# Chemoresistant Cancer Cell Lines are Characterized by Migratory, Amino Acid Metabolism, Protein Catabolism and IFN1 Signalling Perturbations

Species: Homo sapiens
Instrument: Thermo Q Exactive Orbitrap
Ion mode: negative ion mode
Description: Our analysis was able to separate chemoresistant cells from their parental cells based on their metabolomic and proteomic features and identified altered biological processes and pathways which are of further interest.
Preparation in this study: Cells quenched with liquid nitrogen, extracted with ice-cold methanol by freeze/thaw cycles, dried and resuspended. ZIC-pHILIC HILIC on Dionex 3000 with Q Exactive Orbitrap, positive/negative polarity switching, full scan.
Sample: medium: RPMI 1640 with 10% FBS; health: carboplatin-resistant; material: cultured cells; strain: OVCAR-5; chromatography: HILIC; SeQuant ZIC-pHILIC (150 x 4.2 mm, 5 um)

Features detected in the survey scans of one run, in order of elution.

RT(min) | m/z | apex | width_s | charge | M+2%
27.51 | 718.4854 | 6.8e5 | 26 | 1 | -
27.51 | 225.1839 | 6.0e5 | 34 | - | -
27.51 | 849.5595 | 4.6e5 | 16 | - | -
27.51 | 381.2287 | 3.2e5 | 27 | - | -
27.51 | 398.2288 | 3.2e5 | 26 | - | -
27.51 | 677.4491 | 2.8e5 | 27 | - | -
27.51 | 282.2513 | 2.7e5 | 28 | - | -
27.51 | 325.1836 | 2.7e5 | 20 | - | -
27.51 | 482.3284 | 2.3e5 | 15 | - | -
27.52 | 453.3339 | 2.0e6 | 32 | 1 | -
27.52 | 213.1856 | 1.9e6 | 28 | - | -
27.52 | 441.2514 | 8.1e5 | 26 | - | -
27.52 | 253.2168 | 6.9e5 | 20 | - | -
27.52 | 805.5347 | 5.9e5 | 25 | 1 | -
27.52 | 299.2587 | 5.2e5 | 26 | - | -
27.52 | 513.8302 | 4.7e5 | 30 | - | -
27.52 | 227.2245 | 3.9e5 | 24 | - | -
27.52 | 337.2047 | 3.4e5 | 22 | - | -
27.52 | 267.1428 | 2.5e5 | 18 | - | -
27.52 | 211.1336 | 2.5e5 | 8 | - | -
27.52 | 154.0870 | 2.5e5 | 20 | - | -
27.52 | 893.5867 | 2.4e5 | 16 | - | -
27.54 | 269.2481 | 2.2e6 | 30 | - | -
27.54 | 221.8616 | 1.2e6 | 28 | - | -
27.54 | 297.2429 | 1.1e6 | 22 | 1 | -
27.54 | 488.3082 | 9.5e5 | 19 | - | -
27.54 | 151.0397 | 8.9e5 | 19 | - | -
27.54 | 267.2322 | 6.6e5 | 20 | - | -
27.54 | 965.6614 | 4.5e5 | 26 | - | -
27.54 | 257.2117 | 3.0e5 | 26 | - | -
27.54 | 285.2429 | 2.4e5 | 26 | - | -
27.55 | 717.4828 | 1.9e6 | 25 | - | -
27.55 | 397.2254 | 1.4e6 | 21 | - | -
27.55 | 311.1679 | 7.1e5 | 22 | - | -
27.55 | 310.7942 | 6.6e5 | 20 | - | -
27.55 | 762.5093 | 4.2e5 | 17 | - | -
27.55 | 223.8598 | 3.6e5 | 14 | - | -
27.55 | 850.5651 | 3.1e5 | 5 | - | -
27.55 | 301.2377 | 2.4e5 | 26 | - | -
27.55 | 745.5139 | 2.3e5 | 17 | - | -
27.57 | 283.2278 | 4.7e5 | 28 | - | -
27.57 | 185.1053 | 4.4e5 | 35 | - | -
27.57 | 91.0219 | 4.3e5 | 26 | - | -
27.57 | 354.2029 | 4.3e5 | 22 | - | -
27.57 | 485.2778 | 3.8e5 | 26 | - | -
27.57 | 713.4716 | 3.5e5 | 25 | 1 | -
27.57 | 647.3967 | 3.3e5 | 5 | - | -
27.57 | 311.2584 | 3.1e5 | 25 | - | -
27.57 | 529.3053 | 2.4e5 | 9 | - | -
27.59 | 219.8634 | 1.3e6 | 28 | - | -
27.59 | 308.7959 | 5.1e5 | 16 | - | -
27.59 | 399.7266 | 3.6e5 | 24 | - | -
27.60 | 761.5100 | 9.1e5 | 19 | - | -
27.60 | 232.0434 | 4.9e5 | 13 | - | -
27.60 | 312.7923 | 3.0e5 | 21 | - | -
27.60 | 463.6633 | 2.4e5 | 14 | - | -
27.62 | 287.7971 | 6.7e5 | 17 | - | -
27.62 | 376.7293 | 4.1e5 | 16 | - | -
27.62 | 96.9353 | 2.7e5 | 7 | - | -
27.62 | 307.7605 | 2.4e5 | 23 | - | -
27.65 | 283.8008 | 1.1e6 | 19 | - | -
27.65 | 392.6973 | 5.6e5 | 18 | - | -
27.65 | 374.7315 | 5.3e5 | 15 | - | -
27.65 | 535.3096 | 2.8e5 | 28 | - | -
27.66 | 285.7990 | 1.4e6 | 15 | - | -
27.66 | 372.7329 | 3.4e5 | 10 | - | -
27.66 | 473.3098 | 3.2e5 | 32 | - | -
27.66 | 390.6991 | 2.5e5 | 17 | - | -
27.68 | 563.5598 | 2.8e5 | 26 | - | -
27.72 | 587.2002 | 8.7e5 | 16 | 1 | 43
27.72 | 585.2029 | 7.7e5 | 11 | 1 | -
27.74 | 401.6627 | 6.0e5 | 23 | - | -
27.74 | 399.6651 | 3.1e5 | 21 | - | -
27.74 | 492.5939 | 2.5e5 | 15 | - | -
27.77 | 136.8625 | 2.1e6 | 14 | - | -
27.77 | 138.8598 | 3.0e5 | 18 | - | -
27.80 | 96.9353 | 1.5e6 | 6 | - | -
27.80 | 238.7558 | 2.4e5 | 11 | - | -
27.83 | 230.7658 | 2.3e6 | 13 | - | -
27.83 | 236.7585 | 1.1e6 | 12 | - | -
27.83 | 549.2700 | 2.7e5 | 38 | - | -
27.83 | 334.6569 | 2.3e5 | 9 | - | -
27.84 | 403.6605 | 5.1e5 | 31 | - | -
27.84 | 330.6618 | 3.6e5 | 10 | - | -
27.84 | 332.6592 | 3.1e5 | 11 | - | -
27.86 | 316.7258 | 7.9e5 | 38 | - | -
27.86 | 405.6585 | 2.8e5 | 26 | - | -
27.89 | 139.9173 | 2.6e5 | 8 | - | -
27.89 | 218.7927 | 2.5e5 | 15 | - | -
27.92 | 214.7975 | 1.8e6 | 19 | - | -
27.92 | 212.7997 | 1.2e6 | 16 | - | -
27.94 | 216.7950 | 9.8e5 | 17 | - | -
27.94 | 144.9751 | 3.0e5 | 50 | - | -
27.95 | 474.6274 | 8.6e5 | 37 | - | -
27.97 | 472.6295 | 8.8e5 | 35 | - | -
27.97 | 470.6312 | 3.4e5 | 28 | - | -
27.98 | 312.7305 | 2.6e6 | 45 | - | -
27.98 | 314.7282 | 2.0e6 | 40 | - | -
27.98 | 389.6907 | 4.3e5 | 29 | - | -
28.00 | 310.7326 | 1.3e6 | 44 | - | -
